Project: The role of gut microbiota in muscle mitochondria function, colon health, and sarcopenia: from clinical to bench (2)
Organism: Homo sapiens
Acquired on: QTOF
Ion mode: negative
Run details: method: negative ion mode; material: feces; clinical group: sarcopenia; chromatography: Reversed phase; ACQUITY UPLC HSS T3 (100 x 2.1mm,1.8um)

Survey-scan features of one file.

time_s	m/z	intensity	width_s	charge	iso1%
285	367.987	4.0e2	2	-	-
285	333.144	3.9e2	2	-	-
285	690.333	4.1e2	3	-	-
285	580.274	3.9e2	2	-	-
285	323.962	3.3e2	2	-	-
286	378.118	4.3e2	2	-	-
286	667.257	3.9e2	5	-	-
286	686.338	6.1e2	6	1	47
286	315.124	5.3e2	2	-	-
286	249.978	5.0e2	43	-	-
287	621.327	3.1e2	4	-	-
287	187.860	2.4e2	3	-	-
288	384.176	1.2e3	3	-	-
288	913.504	1.1e3	3	1	51
288	357.155	1.0e3	4	-	-
288	291.171	9.5e2	4	-	-
288	417.133	7.9e2	3	-	-
288	321.178	7.7e2	3	-	-
288	335.160	4.8e2	18	-	-
288	303.171	4.4e2	3	-	-
288	165.056	3.3e2	2	-	-
289	336.156	5.9e2	9	-	-
289	536.203	4.7e2	2	-	-
289	359.154	4.0e2	2	-	-
289	317.196	3.7e2	4	-	-
289	307.165	7.9e2	4	-	-
289	246.075	3.5e2	5	-	-
289	500.240	4.6e2	3	-	-
290	165.912	3.3e2	3	-	-
290	983.990	3.2e2	53	-	-
290	101.061	3.1e2	6	-	-
290	468.212	5.9e2	7	-	-
290	238.108	4.6e2	2	-	-
290	585.308	3.0e2	2	-	-
290	471.231	2.7e2	5	-	-
291	349.084	1.1e3	4	-	-
291	113.097	7.1e2	35	-	-
291	437.972	3.9e2	2	-	-
291	724.281	1.1e3	3	1	38
291	697.262	6.3e2	2	-	-
291	473.950	3.9e2	2	-	-
291	475.946	3.4e2	2	-	-
291	173.012	3.3e2	6	-	-
292	115.077	6.1e2	27	-	-
292	759.253	4.1e2	2	-	-
292	567.388	4.6e2	5	-	-
292	351.082	3.5e2	3	-	-
293	281.102	6.2e2	3	-	-
293	215.129	4.1e2	26	-	-
293	413.163	3.8e2	3	-	-
294	470.229	1.1e3	7	-	-
294	486.223	8.2e2	9	1	39
294	516.197	3.0e2	5	-	-
294	246.075	3.4e2	5	-	-
294	165.056	2.9e2	4	-	-
294	429.195	2.8e2	2	-	-
295	267.123	2.9e2	2	-	-
295	461.985	6.9e2	3	-	-
295	463.982	6.8e2	2	-	-
295	339.119	5.8e2	2	-	-
295	426.008	5.4e2	3	-	-
295	575.139	5.0e2	4	-	-
295	428.006	4.4e2	2	-	-
295	625.322	3.3e2	8	-	-
295	162.806	3.1e2	4	-	-
295	165.913	3.0e2	7	-	-
296	584.342	7.1e2	3	-	-
296	138.019	1.2e3	13	-	-
296	254.949	3.9e2	12	-	-
296	271.154	3.9e2	4	-	-
297	178.834	8.3e2	64	-	-
297	268.953	4.1e2	7	-	-
297	624.345	3.9e2	5	-	-
297	189.957	2.9e2	3	-	-
297	213.113	2.8e2	9	-	-
298	222.831	6.6e2	27	-	-
298	345.227	4.3e2	15	-	-
298	272.092	3.8e2	2	-	-
298	281.247	3.3e2	4	-	-
299	713.281	2.6e2	5	-	-
299	675.322	4.0e2	15	-	-
300	247.155	4.3e2	12	-	-
300	167.071	6.7e2	2	-	-
300	170.885	4.6e2	62	-	-
300	122.894	3.2e2	7	-	-
300	78.959	2.6e2	8	-	-
301	203.886	2.9e2	4	-	-
302	386.160	1.0e3	3	-	-
302	201.889	4.7e2	55	-	-
302	489.215	4.3e2	3	-	-
302	501.216	4.0e2	2	-	-
302	158.847	4.0e2	50	-	-
303	427.269	6.7e2	3	-	-
303	224.827	5.9e2	62	-	-
303	403.226	4.3e2	2	-	-
303	245.139	2.5e2	6	-	-
304	479.263	8.0e2	2	-	-
304	319.948	4.4e2	2	-	-
304	981.015	3.3e2	29	-	-
304	355.925	1.1e3	3	-	-
304	317.951	7.8e2	3	-	-
304	273.170	6.6e2	14	-	-
304	238.074	5.1e2	4	-	-
304	215.069	4.4e2	2	-	-
304	371.169	3.5e2	4	-	-
304	246.075	3.2e2	6	-	-
305	661.286	4.6e2	3	-	-
305	189.956	3.1e2	8	-	-
306	173.083	4.0e2	6	-	-
306	301.201	3.9e2	5	-	-
306	657.314	3.3e2	10	-	-
306	103.920	3.1e2	9	-	-
306	213.113	6.4e2	4	-	-
306	134.894	3.8e2	10	-	-
307	223.841	8.5e2	62	-	-
307	127.871	4.7e2	36	-	-
307	520.909	2.6e2	6	-	-
307	487.235	4.4e2	3	-	-
307	492.278	3.6e2	2	-	-
307	198.808	2.7e2	4	-	-
308	427.269	1.2e3	3	-	-
308	359.170	9.4e2	4	-	-
308	220.846	5.6e2	63	-	-
308	407.279	3.4e2	4	-	-
308	304.077	1.2e3	3	-	-
308	403.225	8.0e2	3	-	-
308	430.242	5.6e2	2	-	-
308	247.155	2.6e2	4	-	-
309	390.057	4.5e2	3	-	-
309	179.841	6.0e2	60	-	-
310	125.874	6.2e2	38	-	-
310	261.813	3.2e2	4	-	-
310	203.887	2.8e2	11	-	-
310	591.317	2.6e2	4	-	-
311	184.879	3.7e2	16	-	-
311	255.760	3.4e2	6	-	-
311	981.015	3.3e2	30	-	-
312	337.954	3.5e2	2	-	-
312	362.124	5.8e2	8	-	-
312	224.062	4.5e2	10	-	-
312	255.120	2.7e2	3	-	-
313	299.128	8.1e2	9	-	-
313	217.850	6.0e2	62	-	-
313	335.105	4.5e2	7	-	-
313	463.206	5.0e2	9	-	-
313	401.209	5.0e2	2	-	-
313	243.160	4.6e2	51	-	-
314	165.056	4.3e2	2	-	-
314	269.140	4.1e2	5	-	-
314	268.953	3.4e2	15	-	-
314	173.013	4.2e2	20	-	-
315	659.327	1.0e3	9	-	-
315	176.837	7.9e2	65	-	-
315	323.186	5.0e2	2	-	-
316	431.181	1.2e3	7	-	-
316	605.295	4.8e2	5	-	-
316	168.030	7.2e2	10	-	-
316	381.227	7.2e2	3	-	-
316	222.832	5.6e2	39	-	-
316	675.322	3.8e2	17	-	-
317	660.330	4.3e2	7	-	-
317	385.185	9.7e2	4	-	-
317	215.129	3.6e2	9	-	-
318	307.072	7.3e2	4	-	-
318	258.819	5.1e2	62	-	-
318	197.930	2.8e2	10	-	-
318	425.253	1.1e3	4	1	25
318	428.226	8.3e2	3	-	-
318	401.209	7.7e2	3	-	-
318	209.079	6.7e2	2	-	-
318	285.065	6.5e2	3	-	-
318	492.294	3.7e2	14	-	-
318	287.918	3.7e2	2	-	-
318	143.991	3.4e2	5	-	-
319	373.186	1.2e3	5	-	-
319	393.193	8.4e2	3	-	-
319	489.215	4.4e2	2	-	-
319	241.144	4.2e2	54	-	-
319	174.121	6.9e2	27	-	-
319	583.292	5.4e2	4	-	-
320	421.259	8.5e2	3	-	-
320	297.983	5.5e2	31	-	-
320	195.769	5.2e2	3	-	-
320	265.050	4.5e2	4	-	-
321	201.834	1.1e3	60	-	-
321	657.344	3.3e2	2	-	-
321	281.248	2.7e2	3	-	-
321	673.342	4.0e2	2	-	-
322	299.979	4.3e2	18	-	-
322	430.225	4.0e2	5	-	-
322	261.813	3.6e2	4	-	-
323	213.091	1.1e3	3	-	-
323	381.227	6.0e2	3	-	-
323	255.121	3.0e2	11	-	-
323	177.845	5.5e2	60	-	-
324	271.155	4.3e2	4	-	-
324	194.956	3.6e2	25	-	-
324	254.948	3.6e2	19	-	-
325	407.279	8.1e2	3	-	-
325	203.832	7.7e2	60	-	-
325	256.822	5.4e2	62	-	-
325	343.213	4.0e2	3	-	-
325	611.287	6.4e2	3	-	-
325	166.866	5.9e2	60	-	-
326	201.802	1.0e3	123	-	-
327	183.005	2.4e2	4	-	-
327	198.808	2.7e2	3	-	-
328	287.106	3.6e2	2	-	-
328	411.970	3.3e2	2	-	-
328	118.919	3.2e2	9	-	-
329	379.212	7.8e2	4	-	-
329	430.225	5.4e2	5	-	-
329	375.993	4.0e2	2	-	-
329	225.112	4.5e2	4	-	-
330	345.228	4.2e2	3	-	-
330	285.113	2.7e2	3	-	-
331	357.158	7.2e2	4	-	-
331	607.311	6.5e2	4	-	-
331	173.013	4.2e2	36	-	-
331	384.176	7.6e2	3	-	-
331	341.164	7.6e2	2	-	-
331	413.166	4.5e2	3	-	-
332	611.343	8.3e2	5	-	-
332	674.337	3.3e2	4	-	-
332	609.328	2.5e2	4	-	-
333	363.942	2.9e2	7	-	-
334	641.317	4.6e2	5	-	-
334	647.319	2.8e2	2	-	-
334	191.035	4.0e2	3	-	-
334	612.345	3.4e2	3	-	-
335	675.324	2.8e2	4	-	-
335	261.170	3.4e2	10	-	-
335	143.991	3.2e2	8	-	-
336	417.321	2.4e2	5	-	-
336	197.118	3.9e2	3	-	-
337	249.977	3.6e2	18	-	-
337	281.247	3.2e2	3	-	-
337	194.956	4.0e2	18	-	-
338	194.928	1.0e3	112	-	-
339	466.265	7.3e2	7	-	-
339	253.827	4.1e2	58	-	-
339	439.246	4.1e2	4	-	-
340	245.895	5.8e2	30	-	-
340	119.947	5.9e2	57	-	-
340	193.816	5.1e2	141	-	-
340	423.273	4.2e2	3	-	-
341	675.324	3.5e2	4	-	-
341	261.814	2.5e2	3	-	-
342	273.170	6.1e2	4	-	-
343	138.019	2.5e2	2	-	-
344	674.332	4.1e2	3	-	-
344	470.274	2.8e2	3	-	-
344	611.343	9.6e2	3	-	-
344	218.079	7.2e2	3	-	-
344	641.317	7.1e2	9	-	-
344	443.256	3.9e2	3	-	-
344	241.087	3.4e2	2	-	-
345	364.940	1.1e3	3	-	-
345	127.113	8.6e2	40	-	-
345	366.938	7.5e2	3	-	-
345	160.110	5.8e2	2	-	-
345	220.094	5.7e2	3	-	-
345	174.089	4.4e2	2	-	-
345	203.093	3.6e2	2	-	-
345	103.037	2.6e2	2	-	-
345	286.103	4.4e2	2	-	-
346	389.967	4.6e2	2	-	-
346	283.119	4.5e2	2	-	-
346	216.880	4.4e2	17	-	-
346	249.111	8.5e2	3	-	-
346	351.993	7.5e2	3	-	-
346	183.139	6.6e2	4	-	-
346	209.118	5.1e2	2	-	-
346	328.071	4.7e2	2	-	-
346	353.991	4.4e2	3	-	-
346	387.970	4.3e2	2	-	-
347	443.173	1.0e3	4	-	-
347	243.899	1.2e3	32	-	-
347	641.351	4.0e2	2	-	-
348	211.947	7.4e2	4	-	-
348	158.847	3.5e2	18	-	-
348	486.187	3.4e2	3	-	-
349	413.199	3.1e2	3	-	-
350	422.980	7.6e2	4	-	-
350	110.984	2.9e2	6	-	-
350	783.340	5.9e2	2	-	-
350	455.958	4.9e2	2	-	-
350	429.194	4.7e2	6	-	-
350	405.093	3.5e2	4	-	-
350	281.247	2.6e2	5	-	-
351	107.051	1.1e3	3	-	-
351	382.089	7.2e2	3	-	-
351	684.120	6.9e2	3	-	-
351	415.047	6.1e2	3	-	-
351	355.070	5.9e2	3	-	-
351	443.256	5.5e2	3	-	-
351	536.322	5.4e2	3	-	-
351	165.056	4.9e2	4	-	-
351	417.061	4.7e2	2	-	-
351	648.142	3.8e2	2	-	-
351	418.112	3.8e2	2	-	-
351	189.056	1.0e3	3	-	-
351	379.114	3.5e2	2	-	-
351	106.043	3.2e2	2	-	-
352	329.232	1.1e3	7	-	-
352	514.283	6.0e2	3	-	-
352	446.020	2.8e2	3	-	-
353	183.139	4.6e2	5	-	-
353	529.866	2.6e2	5	-	-
354	520.909	2.9e2	10	-	-
355	268.953	4.4e2	30	-	-
355	92.929	3.3e2	4	-	-
355	591.317	3.1e2	7	-	-
355	254.949	3.6e2	11	-	-
355	981.014	2.9e2	21	-	-
356	605.294	3.6e2	2	-	-
356	197.931	3.4e2	9	-	-
356	179.841	4.2e2	31	-	-
356	607.311	4.2e2	6	-	-
356	206.975	2.9e2	3	-	-
357	609.327	1.2e3	3	-	-
357	177.845	4.7e2	15	-	-
358	141.868	1.1e3	40	-	-
358	201.834	1.0e3	66	-	-
358	223.840	6.6e2	42	-	-
358	222.831	5.4e2	9	-	-
358	217.850	4.2e2	60	-	-
358	513.287	5.0e2	7	-	-
359	257.081	9.0e2	4	-	-
359	166.866	4.7e2	65	-	-
359	363.941	3.4e2	9	-	-
359	224.826	4.8e2	44	-	-
359	432.167	3.3e2	2	-	-
360	311.998	5.1e2	14	-	-
360	459.217	3.3e2	10	-	-
360	215.165	3.2e2	6	-	-
361	482.228	3.5e2	2	-	-
361	195.933	9.8e2	126	-	-
361	222.834	4.5e2	3	-	-
362	397.203	2.9e2	5	-	-
362	203.832	6.2e2	66	-	-
362	261.162	3.1e2	2	-	-
363	485.219	8.9e2	6	-	-
363	211.134	7.2e2	4	-	-
363	414.231	2.7e2	3	-	-
363	251.126	5.8e2	3	-	-
363	354.009	5.1e2	3	-	-
363	239.092	4.7e2	2	-	-
363	167.144	3.8e2	4	-	-
363	356.006	3.4e2	2	-	-
363	158.847	3.0e2	6	-	-
363	270.974	3.0e2	4	-	-
363	520.909	2.6e2	6	-	-
364	407.279	5.8e2	4	-	-
364	448.306	7.1e2	2	-	-
365	459.237	1.1e3	3	-	-
365	269.137	3.2e2	4	-	-
365	488.238	3.1e2	3	-	-
365	220.846	5.5e2	17	-	-
365	405.263	3.7e2	4	-	-
365	241.793	3.2e2	13	-	-
365	313.995	3.0e2	12	-	-
365	201.889	3.0e2	8	-	-
366	243.160	3.7e2	28	-	-
366	268.953	3.2e2	7	-	-
366	471.286	8.6e2	4	-	-
366	125.874	4.7e2	17	-	-
367	256.821	4.3e2	48	-	-
367	197.930	3.6e2	7	-	-
367	255.159	3.5e2	44	-	-
368	127.113	3.0e2	2	-	-
368	397.168	6.7e2	4	-	-
369	143.991	3.8e2	15	-	-
369	493.315	3.6e2	3	-	-
370	131.038	5.2e2	2	-	-
370	145.041	7.3e2	2	-	-
371	503.336	5.5e2	6	-	-
371	177.031	3.9e2	3	-	-
371	687.285	3.3e2	2	-	-
371	115.041	3.0e2	3	-	-
372	556.218	6.5e2	4	-	-
372	569.312	3.8e2	7	-	-
372	269.136	2.6e2	3	-	-
372	493.223	8.6e2	5	-	-
372	186.121	3.3e2	15	-	-
373	129.092	8.8e2	4	-	-
373	259.181	5.0e2	2	-	-
373	268.953	4.2e2	21	-	-
373	285.124	6.8e2	3	-	-
373	394.243	4.8e2	9	-	-
373	307.166	4.5e2	37	-	-
373	127.113	3.5e2	4	-	-
373	114.934	2.7e2	4	-	-
374	178.834	5.9e2	49	-	-
374	393.266	5.5e2	3	-	-
374	467.209	3.7e2	8	-	-
374	405.227	7.5e2	4	-	-
374	419.206	4.1e2	4	-	-
375	159.044	7.1e2	3	-	-
375	204.030	7.0e2	3	-	-
